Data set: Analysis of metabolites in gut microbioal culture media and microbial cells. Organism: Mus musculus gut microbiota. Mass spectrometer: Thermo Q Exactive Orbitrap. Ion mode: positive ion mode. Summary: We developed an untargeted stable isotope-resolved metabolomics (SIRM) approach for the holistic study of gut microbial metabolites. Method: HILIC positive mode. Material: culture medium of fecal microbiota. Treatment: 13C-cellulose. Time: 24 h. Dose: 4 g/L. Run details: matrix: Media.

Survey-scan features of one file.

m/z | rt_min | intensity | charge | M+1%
83.0497 | 5.58 | 1.2e6 | - | -
276.1058 | 5.58 | 1.2e6 | - | -
259.1394 | 5.58 | 1.1e6 | - | -
226.0561 | 5.58 | 8.7e5 | - | -
262.0851 | 5.58 | 6.1e5 | - | -
267.1274 | 5.61 | 2.5e6 | - | -
385.1706 | 5.61 | 2.0e6 | - | -
263.1959 | 5.61 | 9.3e5 | - | -
483.2546 | 5.61 | 8.7e5 | - | -
275.0622 | 5.61 | 5.0e5 | - | -
86.0941 | 5.63 | 5.2e6 | - | -
229.1177 | 5.63 | 2.6e6 | - | -
287.1705 | 5.63 | 1.8e6 | - | -
157.0970 | 5.63 | 1.6e6 | - | -
215.9979 | 5.63 | 9.0e5 | - | -
264.1084 | 5.66 | 1.1e6 | - | -
232.1289 | 5.66 | 7.4e5 | - | -
132.0727 | 5.66 | 6.9e5 | - | -
214.0743 | 5.66 | 6.8e5 | - | -
209.1281 | 5.68 | 1.7e6 | - | -
132.1189 | 5.68 | 1.2e6 | - | -
214.0021 | 5.70 | 5.5e6 | - | -
227.1386 | 5.70 | 3.2e6 | - | -
330.1552 | 5.70 | 1.2e6 | - | -
131.0896 | 5.70 | 1.2e6 | - | -
132.1146 | 5.70 | 1.1e6 | - | -
196.9756 | 5.70 | 8.4e5 | - | -
173.0919 | 5.73 | 3.8e6 | - | -
235.1647 | 5.73 | 3.1e6 | - | -
139.0977 | 5.73 | 2.7e6 | - | -
212.1024 | 5.73 | 2.2e6 | - | -
272.1632 | 5.73 | 9.9e5 | - | -
460.4333 | 5.73 | 7.2e5 | - | -
128.0278 | 5.73 | 5.6e5 | - | -
235.1184 | 5.75 | 4.8e6 | - | -
251.1498 | 5.75 | 2.5e6 | - | -
315.1577 | 5.75 | 1.9e6 | - | -
388.1743 | 5.75 | 1.3e6 | - | -
199.1074 | 5.75 | 7.9e5 | - | -
120.0906 | 5.75 | 6.7e5 | - | -
